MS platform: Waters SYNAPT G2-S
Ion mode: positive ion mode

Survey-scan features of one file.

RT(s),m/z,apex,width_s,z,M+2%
683,445.071,4.2e2,4,-,-
683,907.214,4.0e2,1,-,-
683,367.219,3.9e2,1,-,-
683,412.098,3.7e2,1,-,-
683,354.157,8.6e2,29,-,-
683,300.231,7.4e2,7,-,-
683,147.046,4.2e2,1,-,-
684,278.710,5.4e2,5,-,-
684,364.790,5.2e2,3,-,-
684,321.236,3.8e2,1,-,-
684,305.294,5.1e2,6,-,-
684,355.161,3.8e2,1,-,-
684,276.278,4.1e2,2,-,-
684,253.025,5.0e2,3,-,-
684,252.027,4.0e2,4,-,-
684,219.008,3.9e2,6,-,-
685,173.058,3.9e2,7,-,-
685,832.193,3.8e2,2,-,-
686,364.276,5.0e2,3,-,-
686,514.518,4.2e2,2,-,-
686,376.950,3.8e2,4,-,-
686,906.215,4.3e2,10,-,-
687,611.157,3.8e2,3,-,-
688,832.203,6.9e2,5,-,-
688,834.196,4.9e2,7,-,-
688,386.308,4.0e2,4,-,-
688,233.077,3.9e2,3,-,-
688,278.711,4.6e2,6,-,-
688,342.755,4.1e2,17,-,-
688,833.202,6.1e2,11,-,-
688,238.018,4.1e2,6,-,-
689,455.100,7.3e2,3,-,-
689,237.052,6.7e2,7,-,-
689,147.044,4.9e2,8,-,-
689,322.167,4.8e2,2,-,-
689,313.028,3.7e2,10,-,-
689,334.326,4.4e2,10,-,-
690,104.999,6.9e2,3,-,-
690,281.146,4.8e2,1,-,-
690,470.325,4.2e2,2,1,-
690,345.074,4.3e2,5,-,-
690,833.207,4.3e2,4,-,-
690,158.993,4.0e2,4,-,-
691,262.054,6.1e2,18,-,-
691,265.042,5.4e2,6,-,-
691,237.057,4.7e2,6,-,-
691,361.353,6.1e2,21,-,-
693,486.482,3.7e2,8,-,-
694,455.101,5.4e2,4,-,-
694,237.052,8.3e2,3,-,-
695,62.990,4.5e2,5,-,-
696,240.262,4.0e2,2,-,-
696,219.007,3.9e2,6,-,-
696,178.055,4.6e2,5,-,-
696,250.070,3.7e2,3,-,-
696,906.222,3.6e2,5,-,-
696,343.272,6.8e2,3,-,-
696,281.143,4.9e2,5,-,-
697,257.192,4.6e2,4,2,-
698,337.088,3.9e2,3,-,-
698,427.066,7.5e2,1,-,-
698,364.775,3.7e2,3,-,-
698,324.184,7.0e2,8,-,-
699,337.085,7.8e2,6,-,-
699,364.791,6.4e2,2,-,-
699,265.042,5.1e2,4,-,-
699,345.075,4.7e2,2,-,-
699,873.219,4.2e2,3,-,-
699,136.009,5.9e2,3,-,-
699,376.950,3.7e2,6,-,-
699,610.157,6.5e2,4,-,-
699,336.992,7.5e2,13,-,-
699,364.275,5.2e2,2,-,-
699,686.174,4.8e2,7,-,-
699,107.015,4.6e2,7,-,-
699,305.293,4.2e2,4,-,-
699,347.168,4.1e2,2,-,-
700,760.178,7.1e2,3,-,-
700,385.795,4.7e2,2,-,-
700,834.198,4.3e2,1,1,-
700,173.059,4.5e2,5,-,-
700,240.225,3.7e2,2,-,-
700,407.316,3.7e2,5,-,-
701,427.061,7.6e2,12,-,-
701,367.223,4.5e2,14,-,-
701,832.199,6.6e2,3,-,-
701,833.207,6.1e2,3,1,-
701,238.017,4.5e2,3,-,-
701,447.114,4.9e2,5,-,-
701,334.328,4.0e2,3,-,-
702,147.044,4.3e2,16,-,-
702,279.128,6.9e2,2,1,-
702,345.075,4.3e2,4,-,-
702,610.162,4.1e2,3,-,-
702,219.007,3.6e2,4,-,-
703,161.049,3.9e2,5,-,-
703,410.264,4.3e2,9,-,-
703,761.185,4.0e2,10,-,-
703,427.291,4.9e2,4,-,-
703,269.106,4.5e2,2,-,-
703,486.484,4.4e2,3,-,-
704,71.049,7.7e2,12,-,-
704,458.453,5.5e2,12,-,-
704,163.039,5.8e2,1,-,-
704,463.086,4.4e2,3,-,-
704,230.101,4.6e2,4,-,-
704,156.959,3.8e2,2,-,-
704,686.168,6.8e2,5,-,-
704,321.237,5.1e2,1,-,-
704,908.213,4.0e2,1,-,-
704,219.008,3.6e2,2,-,-
705,386.308,4.2e2,6,-,-
705,760.187,8.4e2,7,-,-
705,300.230,5.8e2,11,-,-
705,445.076,4.1e2,4,-,-
708,833.204,5.3e2,8,-,-
708,250.070,3.8e2,8,-,-
708,427.290,5.7e2,11,-,-
709,610.156,5.8e2,8,-,-
709,62.990,4.3e2,5,-,-
709,685.174,7.4e2,8,-,-
710,113.004,8.4e2,17,-,-
710,760.194,4.9e2,4,-,-
710,240.263,4.4e2,3,-,-
711,686.170,6.2e2,2,-,-
712,832.198,5.3e2,5,-,-
712,514.512,7.4e2,2,-,-
712,147.045,4.9e2,6,-,-
712,300.731,3.9e2,3,-,-
712,470.329,5.5e2,3,-,-
713,145.029,3.7e2,2,-,-
713,458.457,4.8e2,5,-,-
713,687.174,3.7e2,2,-,-
713,337.085,7.3e2,10,-,-
713,343.268,5.6e2,2,-,-
714,219.008,4.6e2,12,-,-
714,257.191,4.0e2,5,-,-
715,278.711,5.1e2,8,-,-
715,384.250,6.9e2,12,-,-
715,345.075,5.6e2,4,-,-
715,322.252,4.0e2,4,-,-
715,321.753,4.0e2,1,-,-
715,758.196,5.8e2,2,-,-
715,238.019,4.3e2,6,-,-
716,281.141,5.7e2,2,-,-
716,178.056,4.3e2,4,-,-
716,317.075,4.1e2,1,-,-
716,610.160,4.4e2,1,-,-
716,173.059,4.4e2,3,-,-
716,103.021,6.2e2,2,-,-
716,295.122,4.1e2,6,-,-
717,336.992,8.1e2,14,1,-
717,103.020,8.6e2,6,-,-
717,230.099,6.1e2,4,-,-
717,686.174,5.9e2,5,-,-
717,132.014,5.0e2,2,-,-
717,342.755,4.5e2,2,-,-
719,610.157,5.9e2,19,-,-
719,486.487,4.4e2,2,-,-
720,251.018,5.1e2,7,-,-
721,364.175,4.3e2,9,-,-
721,321.750,4.8e2,8,-,-
721,262.054,4.4e2,4,-,-
722,832.198,5.1e2,11,-,-
722,230.101,4.8e2,2,-,-
722,427.062,4.2e2,11,-,-
722,147.044,4.8e2,5,-,-
722,685.178,6.4e2,1,-,-
723,514.518,3.6e2,3,-,-
723,161.049,5.4e2,2,-,-
723,251.016,4.5e2,2,-,-
723,834.204,3.9e2,8,-,-
724,685.173,8.7e2,12,-,-
724,427.286,5.1e2,3,-,-
724,385.793,4.1e2,1,-,-
724,230.098,4.8e2,3,-,-
724,760.182,7.7e2,1,1,-
724,833.203,4.7e2,6,-,-
725,337.080,4.9e2,2,-,-
725,458.451,3.9e2,3,-,-
725,759.193,5.6e2,1,-,-
725,384.245,4.1e2,2,-,-
725,136.009,5.3e2,5,-,-
726,280.112,3.7e2,4,-,-
726,427.290,4.3e2,6,-,-
727,176.069,4.2e2,7,-,-
728,386.309,3.8e2,3,-,-
728,686.169,5.7e2,6,-,-
728,93.000,8.2e2,4,-,-
729,760.185,7.5e2,4,-,-
729,321.236,4.0e2,3,-,-
729,834.197,5.0e2,2,1,-
730,832.202,6.2e2,2,-,-
730,163.038,4.3e2,2,-,-
730,236.058,7.0e2,1,-,-
730,514.514,5.6e2,9,-,-
730,321.753,4.0e2,2,-,-
730,345.075,3.8e2,2,-,-
731,361.082,7.3e2,4,-,-
731,237.051,4.3e2,2,-,-
731,832.208,5.1e2,2,-,-
731,611.158,4.2e2,9,-,-
732,364.276,4.1e2,1,-,-
732,367.225,4.7e2,6,-,-
732,427.286,4.0e2,2,-,-
732,262.053,4.0e2,4,-,-
734,832.192,3.9e2,3,-,-
735,219.008,4.6e2,4,-,-
735,255.027,4.2e2,4,-,-
735,833.203,3.9e2,9,-,-
736,760.189,7.4e2,2,-,-
736,362.083,4.0e2,4,-,-
736,759.178,3.9e2,2,-,-
736,758.191,6.9e2,2,-,-
736,336.992,7.1e2,10,-,-
736,178.055,4.6e2,6,-,-
737,760.182,6.4e2,7,-,-
739,136.010,5.8e2,10,-,-
739,470.330,4.8e2,1,-,-
739,427.289,4.4e2,17,-,-
739,364.792,4.5e2,3,-,-
739,305.294,3.8e2,3,-,-
740,257.192,3.9e2,3,-,-
740,386.309,4.3e2,2,-,-
740,117.999,4.1e2,1,-,-
742,295.122,4.4e2,3,-,-
742,321.753,4.4e2,4,-,-
742,133.030,7.9e2,3,-,-
742,470.329,3.9e2,12,-,-
743,161.048,4.7e2,7,-,-
744,759.194,4.0e2,2,-,-
744,341.212,4.4e2,1,-,-
745,321.750,5.7e2,1,-,-
745,458.456,4.3e2,7,-,-
745,686.177,4.0e2,5,-,-
749,132.017,4.2e2,3,-,-
749,349.103,6.4e2,3,-,-
749,278.711,5.6e2,6,-,-
749,611.160,5.0e2,1,-,-
749,81.070,5.2e2,1,-,-
749,361.076,5.1e2,2,-,-
750,298.169,5.1e2,3,-,-
750,361.353,6.1e2,4,-,-
750,760.190,5.9e2,1,-,-
750,343.271,4.8e2,4,-,-
750,536.142,3.8e2,8,-,-
751,334.327,4.5e2,3,-,-
752,610.157,6.8e2,11,-,-
752,104.999,6.6e2,9,-,-
752,759.188,8.5e2,5,-,-
752,685.174,6.8e2,4,-,-
752,161.048,4.3e2,8,-,-
752,240.262,4.1e2,3,-,-
754,236.054,7.4e2,4,-,-
754,178.054,4.2e2,7,-,-
754,384.249,5.7e2,4,-,-
754,230.098,5.1e2,11,-,-
754,321.233,3.7e2,5,-,-
755,173.058,4.2e2,3,-,-
755,92.999,7.4e2,2,-,-
755,458.450,4.4e2,1,-,-
755,163.039,4.3e2,2,-,-
755,136.012,3.8e2,5,-,-
756,349.103,5.5e2,2,-,-
756,324.184,6.8e2,6,-,-
756,230.101,5.4e2,4,-,-
756,514.513,4.7e2,3,1,-
756,760.180,4.5e2,3,-,-
756,298.170,7.3e2,1,-,-
756,62.990,3.7e2,1,-,-
757,321.750,3.8e2,1,-,-
757,367.224,3.9e2,7,-,-
757,427.289,4.1e2,9,-,-
757,281.144,4.9e2,11,-,-
759,113.004,8.3e2,9,-,-
759,685.171,6.2e2,6,-,-
759,686.176,5.0e2,2,-,-
759,173.058,4.3e2,4,-,-
761,136.009,5.6e2,3,-,-
762,760.191,3.9e2,5,-,-
762,442.158,3.8e2,3,-,-
762,240.262,4.2e2,2,-,-
763,334.328,4.2e2,1,-,-
764,305.294,3.6e2,2,-,-
764,760.183,5.4e2,5,-,-
764,132.014,4.2e2,3,-,-
764,514.511,4.6e2,5,-,-
764,337.091,3.8e2,3,-,-
765,212.089,5.5e2,5,-,-
765,334.326,4.4e2,5,-,-
765,98.974,6.3e2,13,-,-
765,364.273,3.9e2,3,-,-
766,255.129,6.5e2,3,-,-
766,161.047,5.7e2,4,-,-
766,417.052,4.2e2,5,-,-
766,834.195,3.7e2,2,-,-
766,133.029,6.8e2,21,-,-
767,298.169,5.3e2,13,-,-
767,278.712,4.4e2,2,-,-
767,93.000,8.6e2,8,-,-
767,760.186,5.3e2,3,-,-
767,238.018,4.1e2,3,-,-
767,364.177,4.0e2,7,-,-
768,610.156,7.5e2,6,1,30
769,686.168,5.9e2,8,-,-
769,137.005,3.6e2,3,-,-
770,685.181,4.3e2,5,-,-
770,334.327,3.8e2,3,-,-
770,761.186,4.7e2,2,-,-
770,262.054,3.9e2,1,-,-
771,104.999,6.7e2,21,-,-
772,161.049,4.0e2,6,-,-
772,194.972,3.8e2,3,-,-
772,411.097,4.1e2,3,-,-
773,321.750,4.5e2,4,-,-
773,297.137,7.1e2,5,-,-
775,759.194,5.3e2,6,-,-
775,295.122,4.1e2,12,-,-
776,610.156,6.0e2,2,-,-
776,101.004,4.0e2,2,-,-
777,349.100,7.3e2,10,-,-
777,686.174,4.3e2,5,-,-
777,163.038,3.8e2,7,-,-
777,132.015,5.0e2,4,-,-
777,686.165,5.8e2,1,-,-
777,343.271,4.5e2,8,-,-
777,337.084,6.3e2,3,-,-
777,71.049,6.2e2,6,-,-
778,685.173,7.7e2,3,-,-
779,361.078,5.0e2,3,-,-
779,321.753,4.5e2,2,-,-
779,278.712,3.9e2,3,-,-
780,384.248,3.9e2,2,-,-
781,136.009,5.5e2,3,-,-
781,686.165,5.0e2,4,-,-
781,610.162,3.8e2,3,1,-
781,81.070,4.6e2,5,-,-
782,758.188,8.3e2,3,-,-
782,685.170,7.0e2,4,-,-
782,321.750,3.9e2,4,-,-
782,119.014,8.3e2,40,-,-
782,255.129,4.9e2,4,-,-
783,499.037,4.4e2,7,-,-
784,178.055,4.5e2,6,-,-
784,136.009,5.6e2,6,-,-
784,79.054,3.7e2,33,-,-
784,685.174,6.5e2,13,-,-
784,129.034,8.1e2,9,-,-
784,251.026,6.6e2,2,-,-
785,298.169,4.9e2,7,-,-
785,833.197,3.6e2,4,-,-
786,334.325,4.4e2,7,-,-
786,147.044,4.7e2,7,-,-
786,832.207,3.8e2,6,-,-
789,255.131,4.1e2,7,-,-
789,758.190,6.3e2,11,-,-
790,161.048,4.4e2,6,-,-
791,684.167,6.4e2,2,1,-
791,361.354,5.6e2,2,-,-
791,81.070,5.1e2,1,-,-
791,337.087,4.8e2,3,-,-
793,105.000,3.9e2,3,-,-
793,686.171,5.5e2,10,-,-
793,136.010,5.3e2,1,-,-
793,321.233,4.7e2,1,-,-
793,499.036,3.9e2,5,-,-
796,104.999,5.8e2,3,-,-
796,759.183,4.2e2,6,-,-
797,686.171,5.2e2,8,-,-
797,834.201,3.8e2,3,1,-
798,147.045,4.3e2,4,-,-
800,298.168,4.3e2,4,-,-
800,281.145,3.7e2,5,-,-
800,685.172,6.7e2,5,-,-
801,230.098,4.9e2,5,-,-
801,611.156,3.6e2,6,-,-
802,536.141,4.0e2,3,-,-
802,238.018,3.9e2,8,-,-
802,342.755,3.9e2,4,-,-
802,610.160,4.1e2,3,1,-
802,136.012,3.9e2,6,-,-
803,758.185,7.1e2,9,-,-
803,760.186,4.7e2,12,-,-
803,278.713,4.7e2,2,-,-
803,760.178,4.4e2,2,-,-
803,832.203,3.9e2,6,-,-
804,759.188,5.7e2,8,-,-
804,446.035,4.7e2,7,-,-
804,427.287,3.7e2,9,1,-
804,341.210,5.8e2,10,-,-
805,361.354,4.0e2,2,-,-
805,349.103,5.7e2,4,-,-
805,298.169,4.6e2,2,-,-
805,178.054,4.1e2,6,-,-
805,279.127,4.5e2,2,-,-
806,236.056,6.0e2,7,-,-
806,501.033,4.7e2,4,-,-
806,458.455,3.9e2,2,1,-
806,349.100,5.0e2,4,-,-
807,278.710,3.7e2,2,-,-
